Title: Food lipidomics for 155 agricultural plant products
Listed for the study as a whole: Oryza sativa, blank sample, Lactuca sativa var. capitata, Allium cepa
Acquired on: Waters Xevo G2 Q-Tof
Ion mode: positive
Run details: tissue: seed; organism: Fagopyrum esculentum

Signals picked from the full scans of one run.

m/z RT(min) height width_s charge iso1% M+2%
269.175 0.39 8.4e2 14 - - -
195.101 0.39 8.0e2 2 - - -
243.120 0.39 6.8e2 3 - - -
244.192 0.39 1.8e3 7 - - -
171.103 0.39 1.5e3 2 - - -
239.129 0.39 1.3e3 11 - - -
181.124 0.39 1.1e3 8 - - -
173.120 0.39 1.0e3 4 - - -
209.158 0.39 7.5e2 2 - - -
237.180 0.39 7.4e2 2 - - -
199.173 0.39 6.4e2 2 - - -
267.121 0.39 6.3e2 3 - - -
167.072 0.39 5.9e2 3 - - -
139.050 0.40 9.5e2 3 - - -
234.139 0.40 6.6e2 2 - - -
172.154 0.40 5.9e2 3 - - -
253.146 0.40 1.1e3 3 - - -
241.146 0.40 9.5e2 4 - - -
295.223 0.40 6.3e2 2 - - -
244.154 0.40 1.3e3 17 - - -
217.102 0.40 1.0e3 2 - - -
205.090 0.41 9.5e2 2 - - -
353.237 0.41 7.1e2 2 - - -
271.157 0.41 8.5e2 6 - - -
163.075 0.41 8.0e2 4 - - -
348.274 0.42 1.3e3 5 - - -
391.286 0.42 8.3e2 12 - - -
181.088 0.42 5.9e2 8 - - -
260.148 0.42 1.4e3 4 - - -
288.181 0.42 1.0e3 4 - - -
269.138 0.42 8.3e2 2 - - -
302.193 0.42 8.2e2 2 - - -
211.165 0.42 8.1e2 3 - - -
255.202 0.42 6.9e2 4 - - -
229.107 0.42 6.5e2 2 - - -
229.145 0.43 1.7e3 13 - - -
353.227 0.43 6.8e2 5 - - -
125.100 0.43 6.7e2 4 - - -
205.086 0.43 1.6e3 6 - - -
151.110 0.43 8.8e2 3 - - -
218.135 0.43 6.5e2 6 - - -
225.150 0.44 1.2e3 2 - - -
250.177 0.44 9.4e2 6 - - -
241.144 0.44 6.8e2 3 - - -
239.165 0.44 6.6e2 4 - - -
193.120 0.44 6.6e2 2 - - -
227.169 0.45 1.1e3 3 - - -
225.112 0.45 9.5e2 9 - - -
251.188 0.45 9.3e2 6 - - -
163.078 0.45 7.0e2 3 - - -
246.171 0.46 1.1e3 14 - - -
175.147 0.46 5.9e2 4 - - -
253.144 0.47 9.0e2 4 - - -
139.076 0.47 9.0e2 5 - - -
253.184 0.47 7.7e2 7 - - -
267.154 0.48 1.2e3 3 - - -
223.131 0.48 9.2e2 4 - - -
151.113 0.48 1.0e3 3 - - -
255.122 0.48 9.7e2 4 - - -
199.098 0.48 8.2e2 8 - - -
273.164 0.48 7.1e2 4 - - -
283.156 0.48 6.9e2 6 - - -
125.096 0.48 5.9e2 9 - - -
201.113 0.49 1.6e3 5 - - -
195.141 0.49 1.1e3 2 - - -
177.055 0.49 1.1e3 4 - - -
193.157 0.49 8.4e2 5 - - -
391.280 0.49 7.4e2 4 - - -
197.155 0.49 7.4e2 4 - - -
243.121 0.50 1.3e3 2 - - -
271.190 0.50 6.5e2 5 - - -
311.185 0.50 5.9e2 7 - - -
245.139 0.51 7.9e2 13 - - -
318.190 0.51 7.6e2 3 - - -
185.082 0.51 6.4e2 22 - - -
251.181 0.52 9.4e2 7 - - -
115.076 0.52 8.3e2 3 - - -
251.165 0.52 7.1e2 5 - - -
195.100 0.52 6.3e2 8 - - -
418.278 0.52 5.8e2 5 - - -
255.159 0.52 1.7e3 6 - - -
281.172 0.52 1.0e3 2 - - -
295.221 0.52 7.1e2 1 - - -
309.212 0.52 6.5e2 1 - - -
253.145 0.53 8.6e2 2 - - -
119.092 0.53 8.6e2 6 - - -
188.959 0.53 1.3e3 12 - - -
269.138 0.53 9.4e2 3 - - -
262.165 0.53 9.1e2 11 - - -
285.170 0.53 8.8e2 7 - - -
244.157 0.53 8.2e2 1 - - -
253.186 0.53 7.6e2 2 - - -
193.151 0.53 7.6e2 2 - - -
237.186 0.53 7.0e2 7 - - -
241.136 0.53 6.6e2 3 - - -
209.117 0.54 1.0e3 7 - - -
239.167 0.54 6.1e2 2 - - -
391.275 0.55 1.2e3 2 - - -
199.171 0.55 1.0e3 3 - - -
193.124 0.55 9.3e2 5 - - -
113.062 0.55 6.1e2 4 - - -
274.166 0.55 9.7e2 14 - - -
185.079 0.55 9.3e2 2 - - -
197.119 0.55 9.1e2 12 - - -
269.170 0.55 8.7e2 3 - - -
279.090 0.56 7.6e2 2 - - -
227.203 0.56 5.9e2 3 - - -
139.050 0.56 1.1e3 5 - - -
239.130 0.56 9.9e2 2 - - -
199.098 0.56 8.8e2 4 - - -
187.098 0.56 6.7e2 5 - - -
215.132 0.57 8.4e2 2 - - -
249.209 0.58 1.7e3 5 - - -
255.160 0.58 1.6e3 18 - - -
283.162 0.58 8.3e2 1 - - -
304.182 0.58 6.0e2 3 - - -
146.979 0.58 1.9e3 5 - - -
290.161 0.58 8.8e2 2 - - -
195.126 0.58 6.5e2 3 - - -
249.205 0.59 1.8e3 6 - - -
213.146 0.59 1.3e3 3 - - -
288.183 0.59 1.2e3 8 - - -
391.269 0.59 1.0e3 1 - - -
255.189 0.59 7.4e2 2 - - -
239.161 0.59 7.2e2 1 - - -
239.128 0.59 1.1e3 1 - - -
253.182 0.59 9.2e2 5 - - -
271.155 0.59 7.2e2 2 - - -
273.167 0.59 6.4e2 3 - - -
151.101 0.59 6.2e2 3 - - -
260.152 0.59 1.5e3 11 - - -
115.077 0.59 8.1e2 2 - - -
165.093 0.59 6.4e2 12 - - -
272.155 0.59 5.9e2 1 - - -
195.138 0.60 1.1e3 6 - - -
213.152 0.60 1.1e3 5 - - -
190.958 0.61 1.5e3 7 - - -
251.187 0.61 8.6e2 3 - - -
271.190 0.61 8.5e2 1 - - -
129.101 0.61 7.2e2 9 - - -
183.138 0.62 8.3e2 1 - - -
137.098 0.62 6.7e2 5 - - -
229.142 0.62 1.3e3 2 - - -
134.116 0.62 6.9e2 3 - - -
101.059 0.62 6.4e2 5 - - -
179.107 0.62 6.3e2 7 - - -
244.157 0.62 1.0e3 5 - - -
109.103 0.62 6.6e2 2 - - -
269.249 0.63 9.9e2 16 - - -
204.129 0.63 7.8e2 2 - - -
197.117 0.64 1.1e3 6 - - -
391.284 0.64 8.1e2 4 - - -
113.060 0.65 6.4e2 4 - - -
243.123 0.65 6.3e2 3 - - -
171.148 0.65 1.3e3 12 - - -
211.094 0.65 1.0e3 3 - - -
213.150 0.65 8.7e2 3 - - -
225.189 0.65 6.6e2 4 - - -
125.062 0.65 6.6e2 3 - - -
239.129 0.66 1.2e3 5 - - -
188.957 0.66 1.1e3 3 - - -
235.170 0.66 9.3e2 8 - - -
181.086 0.66 8.9e2 3 - - -
267.161 0.66 8.6e2 4 - - -
249.207 0.66 7.9e2 2 - - -
276.148 0.66 7.3e2 3 - - -
239.203 0.66 6.0e2 3 - - -
241.107 0.66 5.9e2 9 - - -
119.090 0.67 1.0e3 4 - - -
274.165 0.67 9.2e2 4 - - -
129.104 0.67 7.8e2 3 - - -
218.138 0.67 7.1e2 5 - - -
237.183 0.67 6.2e2 4 - - -
153.090 0.67 8.6e2 5 - - -
201.111 0.67 7.4e2 4 - - -
197.154 0.67 6.5e2 4 - - -
260.148 0.68 1.0e3 4 - - -
213.113 0.68 1.2e3 9 - - -
171.104 0.68 1.1e3 3 - - -
253.176 0.68 9.7e2 2 - - -
318.192 0.68 8.6e2 5 - - -
223.133 0.68 7.8e2 3 - - -
267.122 0.68 6.6e2 6 - - -
225.148 0.68 6.4e2 11 - - -
256.151 0.68 6.0e2 2 - - -
190.958 0.69 1.4e3 13 - - -
209.115 0.69 9.7e2 5 - - -
213.146 0.69 9.0e2 2 - - -
103.956 0.69 7.3e2 2 - - -
146.982 0.69 1.4e3 5 - - -
255.190 0.69 8.1e2 2 - - -
267.155 0.69 8.0e2 5 - - -
231.160 0.69 7.9e2 3 - - -
271.159 0.69 6.6e2 5 - - -
205.091 0.70 7.3e2 5 - - -
391.284 0.70 6.0e2 2 - - -
227.202 0.70 7.6e2 3 - - -
127.075 0.70 6.5e2 5 - - -
229.145 0.71 1.3e3 5 - - -
187.098 0.71 9.1e2 4 - - -
227.167 0.71 8.2e2 2 - - -
187.101 0.71 1.1e3 2 - - -
199.097 0.71 6.4e2 5 - - -
141.090 0.71 9.6e2 2 - - -
302.200 0.71 8.7e2 2 - - -
119.089 0.71 8.6e2 2 - - -
251.184 0.72 1.3e3 2 - - -
243.161 0.72 8.8e2 2 - - -
199.131 0.72 8.3e2 2 - - -
153.125 0.72 6.5e2 1 - - -
246.169 0.72 1.1e3 2 - - -
288.180 0.72 9.2e2 4 - - -
193.123 0.72 9.0e2 3 - - -
229.109 0.72 7.8e2 7 - - -
255.200 0.72 7.2e2 3 - - -
304.174 0.72 6.6e2 2 - - -
169.129 0.72 6.3e2 3 - - -
255.121 0.73 7.0e2 3 - - -
228.128 0.73 6.8e2 4 - - -
272.151 0.73 1.3e3 2 - - -
241.143 0.73 9.3e2 4 - - -
215.127 0.73 6.6e2 4 - - -
188.958 0.74 1.5e3 6 - - -
195.139 0.74 9.3e2 4 - - -
280.161 0.74 7.3e2 4 - - -
283.154 0.74 6.1e2 10 - - -
223.138 0.74 6.0e2 2 - - -
179.111 0.74 7.8e2 2 - - -
243.126 0.74 6.9e2 4 - - -
302.194 0.74 6.4e2 4 - - -
256.222 0.74 6.3e2 4 - - -
313.241 0.74 8.7e2 2 - - -
195.103 0.74 7.5e2 6 - - -
277.181 0.74 7.4e2 2 - - -
209.120 0.75 1.5e3 2 - - -
288.183 0.75 9.7e2 5 - - -
137.098 0.75 8.7e2 4 - - -
123.114 0.75 6.9e2 1 - - -
271.180 0.75 6.5e2 2 - - -
231.161 0.75 6.5e2 3 - - -
269.174 0.75 9.0e2 3 - - -
271.154 0.75 7.4e2 5 - - -
255.113 0.75 6.9e2 1 - - -
285.171 0.75 6.7e2 2 - - -
227.198 0.76 1.0e3 4 - - -
169.124 0.76 7.4e2 8 - - -
113.060 0.76 6.1e2 2 - - -
239.127 0.76 1.2e3 2 - - -
276.142 0.76 8.2e2 3 - - -
115.077 0.76 7.7e2 1 - - -
232.153 0.76 6.2e2 4 - - -
225.185 0.76 6.2e2 2 - - -
129.128 0.77 7.1e2 7 - - -
139.055 0.77 6.3e2 2 - - -
201.114 0.77 1.4e3 4 - - -
245.131 0.77 6.2e2 3 - - -
244.152 0.77 1.0e3 4 - - -
165.092 0.77 8.0e2 4 - - -
209.123 0.77 7.2e2 4 - - -
304.181 0.77 6.4e2 2 - - -
229.143 0.78 1.8e3 17 - - -
255.123 0.78 7.2e2 2 - - -
257.136 0.78 6.7e2 8 - - -
125.096 0.78 8.3e2 2 - - -
235.127 0.78 7.8e2 2 - - -
299.189 0.78 6.7e2 2 - - -
195.136 0.79 1.4e3 4 - - -
295.228 0.79 8.2e2 3 - - -
225.151 0.79 7.3e2 7 - - -
267.233 0.79 5.9e2 2 - - -
269.246 0.79 1.0e3 7 - - -
193.122 0.79 8.7e2 3 - - -
295.223 0.79 6.7e2 2 - - -
290.194 0.79 5.9e2 2 - - -
239.133 0.80 1.2e3 2 - - -
244.157 0.80 1.0e3 3 - - -
228.194 0.80 1.7e3 2 - - -
139.051 0.80 1.2e3 4 - - -
225.112 0.80 1.0e3 5 - - -
225.146 0.80 9.8e2 2 - - -
213.150 0.80 9.4e2 9 - - -
274.168 0.80 8.9e2 3 - - -
211.100 0.80 6.1e2 1 - - -
123.081 0.80 1.8e3 5 - - -
171.151 0.80 1.2e3 6 - - -
245.140 0.80 8.7e2 4 - - -
241.144 0.80 8.4e2 4 - - -
256.233 0.80 7.5e2 1 - - -
253.144 0.81 1.4e3 8 - - -
171.102 0.81 1.3e3 13 - - -
195.140 0.81 7.0e2 3 - - -
167.068 0.81 5.8e2 2 - - -
188.961 0.81 1.5e3 3 - - -
153.092 0.81 1.2e3 4 - - -
283.151 0.81 8.1e2 3 - - -
253.182 0.81 7.2e2 2 - - -
215.163 0.81 6.3e2 3 - - -
227.165 0.81 6.0e2 3 - - -
211.095 0.82 1.1e3 1 - - -
213.112 0.82 1.1e3 7 - - -
239.128 0.82 9.0e2 2 - - -
157.091 0.82 9.0e2 1 - - -
239.169 0.82 7.9e2 4 - - -
213.114 0.82 1.2e3 2 - - -
115.073 0.82 1.0e3 4 - - -
167.105 0.83 9.5e2 1 - - -
269.144 0.83 7.7e2 3 - - -
237.148 0.83 1.1e3 3 - - -
255.191 0.83 7.8e2 3 - - -
209.118 0.83 1.4e3 3 - - -
269.250 0.83 1.0e3 5 - - -
195.099 0.83 6.7e2 3 - - -
165.088 0.83 5.9e2 2 - - -
188.959 0.84 1.5e3 8 - - -
246.167 0.84 1.5e3 2 - - -
201.117 0.84 6.5e2 3 - - -
228.137 0.84 6.2e2 1 - - -
265.143 0.84 8.7e2 2 - - -
288.180 0.85 1.2e3 12 - - -
239.132 0.85 1.1e3 2 - - -
269.175 0.85 7.7e2 4 - - -
256.231 0.85 6.9e2 1 - - -
213.120 0.85 6.6e2 1 - - -
119.084 0.85 6.4e2 2 - - -
111.080 0.85 6.2e2 4 - - -
276.147 0.85 6.2e2 2 - - -
218.141 0.85 5.9e2 3 - - -
119.089 0.85 1.1e3 7 - - -
227.204 0.85 1.0e3 4 - - -
155.105 0.86 1.6e3 5 - - -
241.147 0.86 8.0e2 3 - - -
272.183 0.86 6.8e2 3 - - -
199.170 0.86 1.1e3 3 - - -
141.092 0.86 1.0e3 8 - - -
283.156 0.86 8.7e2 2 - - -
316.180 0.87 8.7e2 2 - - -
245.139 0.87 1.1e3 2 - - -
195.103 0.87 9.6e2 3 - - -
262.166 0.87 7.5e2 3 - - -
151.098 0.87 6.9e2 7 - - -
285.168 0.87 6.9e2 10 - - -
179.105 0.87 6.8e2 11 - - -
199.096 0.87 6.6e2 2 - - -
211.100 0.88 8.0e2 4 - - -
223.131 0.88 6.0e2 4 - - -
211.166 0.88 6.0e2 3 - - -
260.151 0.89 1.3e3 15 - - -
169.123 0.89 9.4e2 2 - - -
215.133 0.89 7.9e2 2 - - -
311.297 0.89 5.9e2 2 - - -
134.117 0.90 7.6e2 1 - - -
318.191 0.90 7.6e2 4 - - -
139.049 0.90 1.0e3 8 - - -
239.157 0.90 5.8e2 2 - - -
201.112 0.90 1.2e3 3 - - -
195.140 0.90 8.8e2 5 - - -
244.158 0.90 8.7e2 5 - - -
211.096 0.90 8.4e2 5 - - -
129.102 0.90 8.2e2 4 - - -
167.108 0.91 1.4e3 10 - - -
241.143 0.91 1.1e3 2 - - -
123.078 0.91 8.8e2 3 - - -
153.093 0.91 1.2e3 3 - - -
209.122 0.91 7.6e2 2 - - -
137.096 0.91 6.8e2 4 - - -
271.225 0.91 6.2e2 2 - - -
253.150 0.92 1.4e3 2 - - -
274.164 0.92 9.4e2 12 - - -
243.122 0.92 8.8e2 3 - - -
271.154 0.92 8.1e2 7 - - -
113.061 0.92 7.5e2 3 - - -
257.138 0.92 9.9e2 3 - - -
269.246 0.93 1.3e3 4 - - -
225.114 0.93 1.0e3 3 - - -
229.107 0.93 8.8e2 2 - - -
195.123 0.93 8.7e2 2 - - -
269.172 0.93 6.0e2 3 - - -
258.172 0.93 9.0e2 2 - - -
199.095 0.93 8.3e2 3 - - -
311.291 0.93 7.3e2 2 - - -
197.153 0.93 1.6e3 1 - - -
260.156 0.93 1.3e3 2 - - -
185.116 0.93 9.5e2 3 - - -
245.138 0.93 8.9e2 2 - - -
199.172 0.93 8.7e2 3 - - -
304.173 0.93 7.7e2 2 - - -
297.247 0.94 1.1e3 2 - - -
262.167 0.94 8.7e2 2 - - -
256.168 0.94 6.0e2 1 - - -
211.099 0.94 8.8e2 1 - - -
193.123 0.94 6.9e2 8 - - -
129.099 0.94 6.9e2 2 - - -
213.186 0.94 6.3e2 1 - - -
213.149 0.95 1.0e3 12 - - -
211.171 0.95 6.5e2 2 - - -
274.204 0.95 6.0e2 1 - - -
211.136 0.95 1.9e3 1 1 20 -
209.118 0.95 1.0e3 6 - - -
237.186 0.95 7.1e2 4 - - -
391.281 0.95 6.4e2 4 - - -
